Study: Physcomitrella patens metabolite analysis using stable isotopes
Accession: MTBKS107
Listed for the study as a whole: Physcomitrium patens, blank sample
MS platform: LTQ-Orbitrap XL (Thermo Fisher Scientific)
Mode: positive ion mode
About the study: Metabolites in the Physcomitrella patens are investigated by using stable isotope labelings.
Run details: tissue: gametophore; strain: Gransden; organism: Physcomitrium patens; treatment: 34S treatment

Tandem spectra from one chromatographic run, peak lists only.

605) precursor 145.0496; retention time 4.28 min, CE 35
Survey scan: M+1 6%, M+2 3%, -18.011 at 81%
85.005 10
97.053 11
99.053 27
100.058 3
101.064 4
104.091 7
117.104 8
127.017 100

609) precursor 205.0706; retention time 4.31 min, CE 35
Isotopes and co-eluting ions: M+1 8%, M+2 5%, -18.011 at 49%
81.027 3
97.040 5
126.986 19
144.967 19
149.107 6
158.908 6
161.060 4
163.095 12
164.079 12
168.986 4
177.122 13
187.053 100
188.091 4
189.975 15

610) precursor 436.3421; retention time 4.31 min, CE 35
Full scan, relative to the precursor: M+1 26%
390.443 16
391.136 100

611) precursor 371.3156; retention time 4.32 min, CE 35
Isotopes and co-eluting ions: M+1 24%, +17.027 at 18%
111.044 10
129.045 42
147.027 45
259.022 100
326.164 3
352.823 9
355.091 31

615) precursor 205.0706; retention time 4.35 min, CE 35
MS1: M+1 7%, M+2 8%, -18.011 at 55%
85.065 5
97.042 5
109.147 7
127.072 16
133.044 4
145.055 16
149.106 11
159.076 10
163.102 11
164.079 14
169.135 6
187.011 100
188.113 5
189.907 15

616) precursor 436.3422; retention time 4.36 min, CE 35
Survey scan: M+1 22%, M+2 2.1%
390.967 100

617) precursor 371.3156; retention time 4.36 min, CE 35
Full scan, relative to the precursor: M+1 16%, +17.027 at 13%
111.082 7
128.987 42
146.962 62
240.198 13
240.953 37
258.986 100
325.186 4
329.722 7
334.930 6
353.046 11
355.124 56

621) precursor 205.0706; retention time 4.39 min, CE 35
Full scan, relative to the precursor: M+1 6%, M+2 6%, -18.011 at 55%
97.035 6
109.007 8
127.010 22
135.055 5
144.965 21
149.113 11
159.040 9
163.066 8
164.035 11
168.971 6
177.114 19
187.085 100
188.103 6
190.027 16

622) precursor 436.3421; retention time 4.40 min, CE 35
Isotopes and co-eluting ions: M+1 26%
390.419 13
391.052 100

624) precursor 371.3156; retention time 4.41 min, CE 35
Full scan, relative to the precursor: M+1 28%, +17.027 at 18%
111.129 12
129.022 33
147.011 47
240.131 5
240.910 37
258.982 100
335.041 4
352.871 8
353.946 4
355.177 45

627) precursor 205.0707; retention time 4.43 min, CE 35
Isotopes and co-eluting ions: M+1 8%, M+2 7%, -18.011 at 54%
97.082 7
109.099 7
126.952 17
135.109 5
144.956 22
149.094 10
158.959 14
161.088 5
163.048 12
164.161 11
168.954 8
177.173 17
187.081 100
189.955 22

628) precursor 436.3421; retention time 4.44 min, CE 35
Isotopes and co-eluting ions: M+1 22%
390.415 16
391.098 100

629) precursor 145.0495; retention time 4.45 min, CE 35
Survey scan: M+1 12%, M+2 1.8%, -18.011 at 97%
84.979 7
89.060 4
97.071 12
99.083 30
104.024 4
117.068 6
127.111 100

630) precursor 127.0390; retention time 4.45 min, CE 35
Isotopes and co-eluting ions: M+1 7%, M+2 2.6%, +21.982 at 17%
56.996 4
68.944 16
81.022 6
83.106 4
85.076 10
96.977 6
99.034 46
109.105 100

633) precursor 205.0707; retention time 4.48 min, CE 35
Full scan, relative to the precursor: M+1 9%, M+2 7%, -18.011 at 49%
85.111 4
96.974 9
108.949 5
127.004 17
145.045 18
149.112 9
159.016 11
163.049 17
164.011 8
168.974 7
177.022 13
187.043 100
188.010 6
189.952 19

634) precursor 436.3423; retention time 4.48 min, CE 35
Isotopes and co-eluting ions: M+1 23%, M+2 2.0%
391.124 100

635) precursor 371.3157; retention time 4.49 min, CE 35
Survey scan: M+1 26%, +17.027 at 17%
111.132 11
128.989 56
147.000 45
240.301 16
240.949 28
259.008 100
330.022 7
352.842 4
355.050 44
361.992 4

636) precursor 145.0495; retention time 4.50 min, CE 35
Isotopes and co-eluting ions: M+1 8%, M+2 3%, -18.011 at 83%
84.991 7
97.033 12
99.028 30
100.083 4
101.101 4
109.085 3
117.027 7
127.001 100

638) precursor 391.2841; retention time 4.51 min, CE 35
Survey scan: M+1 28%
149.033 100
166.955 22
278.843 40
280.014 4

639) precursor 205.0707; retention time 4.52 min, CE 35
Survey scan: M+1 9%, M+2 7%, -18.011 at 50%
97.025 5
109.091 9
127.046 20
145.047 22
149.122 12
158.963 7
160.902 4
163.071 14
163.989 9
169.049 4
177.003 17
187.018 100
188.192 4
189.947 17

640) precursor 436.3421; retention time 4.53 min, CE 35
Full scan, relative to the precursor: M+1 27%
391.175 100

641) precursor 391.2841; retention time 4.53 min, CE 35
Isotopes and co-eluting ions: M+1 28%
149.032 100
150.070 45
166.976 25
167.990 12
278.887 17
279.985 42
328.103 4
351.018 8
360.204 3
371.346 3
374.818 6

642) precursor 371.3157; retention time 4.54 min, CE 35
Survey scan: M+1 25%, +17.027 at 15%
110.981 15
129.057 62
146.985 53
241.101 15
258.264 4
258.956 100
325.660 5
334.729 7
353.035 9
355.062 53

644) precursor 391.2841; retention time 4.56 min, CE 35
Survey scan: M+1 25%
149.045 100
150.114 4
167.056 19
259.833 4
278.920 41

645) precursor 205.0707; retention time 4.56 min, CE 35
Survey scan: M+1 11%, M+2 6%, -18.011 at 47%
97.076 5
109.072 7
127.082 20
144.975 22
149.118 10
159.026 6
161.176 5
163.110 14
164.066 13
168.927 9
177.146 19
187.013 100
188.069 4
189.919 14

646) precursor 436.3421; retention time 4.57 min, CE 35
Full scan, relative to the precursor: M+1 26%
390.193 12
391.060 100

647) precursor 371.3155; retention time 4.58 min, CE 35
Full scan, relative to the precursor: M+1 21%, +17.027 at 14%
129.085 35
147.047 49
240.800 27
259.080 100
325.019 5
325.946 3
330.118 4
343.377 5
353.016 11
355.034 45
359.236 3

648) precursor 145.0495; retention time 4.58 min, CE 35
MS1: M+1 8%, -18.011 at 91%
85.085 5
97.010 6
99.075 18
100.100 3
104.007 4
116.988 7
124.025 6
127.015 100
132.875 3

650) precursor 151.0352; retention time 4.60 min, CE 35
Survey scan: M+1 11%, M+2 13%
110.002 100
110.998 8
127.888 4

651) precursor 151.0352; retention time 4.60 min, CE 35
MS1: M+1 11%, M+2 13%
112.089 100
129.904 4

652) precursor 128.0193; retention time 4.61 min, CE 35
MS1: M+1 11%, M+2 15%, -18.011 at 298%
83.998 5
109.987 100

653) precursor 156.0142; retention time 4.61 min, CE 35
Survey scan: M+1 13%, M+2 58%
110.025 100
127.910 4

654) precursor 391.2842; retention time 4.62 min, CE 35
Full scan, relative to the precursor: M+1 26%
149.036 100
166.999 30
259.737 9
279.103 35
345.037 6
350.050 3
368.252 4
373.063 5

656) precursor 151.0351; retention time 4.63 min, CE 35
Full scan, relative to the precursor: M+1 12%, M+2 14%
109.913 100
111.028 12
127.943 6

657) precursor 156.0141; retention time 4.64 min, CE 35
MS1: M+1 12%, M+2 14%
110.007 100
127.977 4

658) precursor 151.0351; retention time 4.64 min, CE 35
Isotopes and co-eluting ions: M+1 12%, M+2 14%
111.940 100
129.881 4

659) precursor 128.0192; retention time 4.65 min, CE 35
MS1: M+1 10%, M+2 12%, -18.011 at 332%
84.022 3
110.032 100

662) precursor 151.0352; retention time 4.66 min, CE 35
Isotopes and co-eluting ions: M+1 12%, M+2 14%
109.975 100
110.981 12
127.940 5

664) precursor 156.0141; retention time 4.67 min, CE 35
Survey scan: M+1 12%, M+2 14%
110.094 100
127.992 4

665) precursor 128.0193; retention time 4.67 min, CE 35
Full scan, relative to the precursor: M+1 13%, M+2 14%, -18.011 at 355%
84.050 4
109.986 100

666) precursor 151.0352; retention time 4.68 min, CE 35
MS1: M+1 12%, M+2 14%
111.945 100
129.948 4

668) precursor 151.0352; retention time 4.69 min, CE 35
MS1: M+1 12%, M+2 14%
109.951 100
111.008 12
127.910 6

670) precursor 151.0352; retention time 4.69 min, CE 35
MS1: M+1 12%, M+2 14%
111.993 100
129.871 4

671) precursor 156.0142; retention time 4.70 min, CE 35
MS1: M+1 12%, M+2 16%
110.116 100
127.931 5

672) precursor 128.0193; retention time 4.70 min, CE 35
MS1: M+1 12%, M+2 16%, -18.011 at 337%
83.985 4
109.948 100

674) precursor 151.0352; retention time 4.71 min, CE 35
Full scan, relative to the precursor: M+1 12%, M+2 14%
109.973 100
111.020 13
127.932 6

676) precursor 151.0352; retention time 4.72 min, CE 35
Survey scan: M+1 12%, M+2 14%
112.015 100
129.865 4

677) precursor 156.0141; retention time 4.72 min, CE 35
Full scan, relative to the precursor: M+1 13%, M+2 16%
110.093 100
127.973 4

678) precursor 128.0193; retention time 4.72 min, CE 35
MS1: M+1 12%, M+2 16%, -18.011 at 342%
110.096 100

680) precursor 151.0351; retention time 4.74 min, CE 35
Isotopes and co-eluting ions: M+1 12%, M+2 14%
109.959 100
110.948 13
127.933 6

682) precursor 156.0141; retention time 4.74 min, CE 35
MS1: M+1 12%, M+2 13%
109.996 100
127.993 4

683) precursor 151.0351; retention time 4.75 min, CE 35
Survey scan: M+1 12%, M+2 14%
111.920 100
129.978 6

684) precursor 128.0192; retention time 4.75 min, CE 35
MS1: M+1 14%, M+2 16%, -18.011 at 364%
109.991 100

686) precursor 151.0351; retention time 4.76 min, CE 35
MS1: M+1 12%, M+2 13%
109.949 100
110.972 12
127.980 6

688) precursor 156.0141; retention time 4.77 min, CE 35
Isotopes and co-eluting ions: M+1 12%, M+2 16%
110.095 100
127.880 4

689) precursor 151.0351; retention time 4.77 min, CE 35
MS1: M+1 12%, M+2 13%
111.991 100
129.870 5

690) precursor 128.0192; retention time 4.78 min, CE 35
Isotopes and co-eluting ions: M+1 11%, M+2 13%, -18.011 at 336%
109.981 100

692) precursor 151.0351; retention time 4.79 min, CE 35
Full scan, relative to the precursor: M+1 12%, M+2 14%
110.003 100
111.002 14
127.950 6

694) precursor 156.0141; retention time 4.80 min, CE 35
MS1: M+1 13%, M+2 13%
110.123 100
127.865 4

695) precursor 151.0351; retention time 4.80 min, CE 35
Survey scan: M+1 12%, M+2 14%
111.951 100
129.959 5

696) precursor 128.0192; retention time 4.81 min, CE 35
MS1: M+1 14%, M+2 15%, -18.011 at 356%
109.996 100

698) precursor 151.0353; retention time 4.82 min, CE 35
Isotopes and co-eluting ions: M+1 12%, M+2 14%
109.957 100
111.023 13
127.919 5

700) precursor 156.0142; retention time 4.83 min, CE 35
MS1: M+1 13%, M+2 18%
110.077 100
127.935 5

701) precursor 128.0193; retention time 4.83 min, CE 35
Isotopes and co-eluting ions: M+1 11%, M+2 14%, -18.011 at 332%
110.055 100

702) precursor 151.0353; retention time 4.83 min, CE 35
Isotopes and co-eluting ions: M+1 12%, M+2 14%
112.011 100
130.049 3

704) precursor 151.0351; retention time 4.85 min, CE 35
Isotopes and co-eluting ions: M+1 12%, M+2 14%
109.959 100
111.014 13
127.981 6

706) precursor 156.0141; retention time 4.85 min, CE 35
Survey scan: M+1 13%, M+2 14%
110.105 100
127.908 4

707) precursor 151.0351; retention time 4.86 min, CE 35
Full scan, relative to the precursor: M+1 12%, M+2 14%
111.940 100
129.880 5

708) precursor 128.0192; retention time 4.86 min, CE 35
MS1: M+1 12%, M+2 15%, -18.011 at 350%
110.022 100

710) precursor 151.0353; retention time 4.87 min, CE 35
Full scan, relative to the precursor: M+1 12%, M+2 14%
109.990 100
110.988 11
127.883 5

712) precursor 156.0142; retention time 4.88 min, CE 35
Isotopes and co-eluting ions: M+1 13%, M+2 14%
110.022 100
127.969 5

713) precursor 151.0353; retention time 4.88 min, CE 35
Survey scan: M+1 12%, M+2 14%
111.959 100
129.877 6

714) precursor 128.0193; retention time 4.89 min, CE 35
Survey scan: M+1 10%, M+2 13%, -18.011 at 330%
110.006 100

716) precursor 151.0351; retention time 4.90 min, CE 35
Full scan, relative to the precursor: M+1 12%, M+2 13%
110.009 100
110.960 11
127.887 5

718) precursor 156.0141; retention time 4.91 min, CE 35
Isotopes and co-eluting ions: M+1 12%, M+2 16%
109.962 100
127.910 5

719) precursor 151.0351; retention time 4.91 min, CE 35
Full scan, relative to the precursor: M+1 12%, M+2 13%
108.948 3
111.945 100
130.039 5

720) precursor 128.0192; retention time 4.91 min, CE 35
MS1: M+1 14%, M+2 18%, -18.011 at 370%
109.989 100

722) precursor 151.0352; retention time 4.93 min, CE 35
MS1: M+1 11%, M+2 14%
110.004 100
110.964 10
127.942 5

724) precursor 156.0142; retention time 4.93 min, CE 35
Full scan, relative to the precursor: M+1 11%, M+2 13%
109.984 100
127.905 5

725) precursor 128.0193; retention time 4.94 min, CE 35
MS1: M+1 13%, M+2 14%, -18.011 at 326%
110.090 100

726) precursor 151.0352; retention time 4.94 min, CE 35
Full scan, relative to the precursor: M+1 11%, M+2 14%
109.005 4
112.024 100
129.877 6

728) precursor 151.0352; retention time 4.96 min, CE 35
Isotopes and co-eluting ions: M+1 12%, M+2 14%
105.988 5
109.989 100
110.978 13
127.927 5

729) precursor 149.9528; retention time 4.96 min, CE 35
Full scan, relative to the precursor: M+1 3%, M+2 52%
105.940 100

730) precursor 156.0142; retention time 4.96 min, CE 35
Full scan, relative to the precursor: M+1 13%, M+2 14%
109.992 100
127.997 5

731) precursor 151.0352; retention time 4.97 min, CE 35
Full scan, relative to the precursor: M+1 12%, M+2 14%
108.937 5
111.955 100
129.895 5

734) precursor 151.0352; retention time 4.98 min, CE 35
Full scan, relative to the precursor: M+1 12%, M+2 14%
105.955 6
108.021 3
110.001 100
111.003 12
127.903 6

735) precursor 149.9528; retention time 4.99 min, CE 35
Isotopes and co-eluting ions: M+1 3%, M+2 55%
105.902 100
126.730 6

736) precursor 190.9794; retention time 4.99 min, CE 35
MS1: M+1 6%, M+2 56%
150.076 100

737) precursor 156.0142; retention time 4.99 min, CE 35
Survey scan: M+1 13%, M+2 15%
110.016 100
127.853 5

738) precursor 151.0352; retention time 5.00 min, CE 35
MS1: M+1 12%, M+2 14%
108.939 9
111.957 100
129.843 6
132.111 4

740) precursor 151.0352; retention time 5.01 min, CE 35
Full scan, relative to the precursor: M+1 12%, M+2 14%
106.028 9
108.046 5
109.980 100
111.059 11
128.022 6
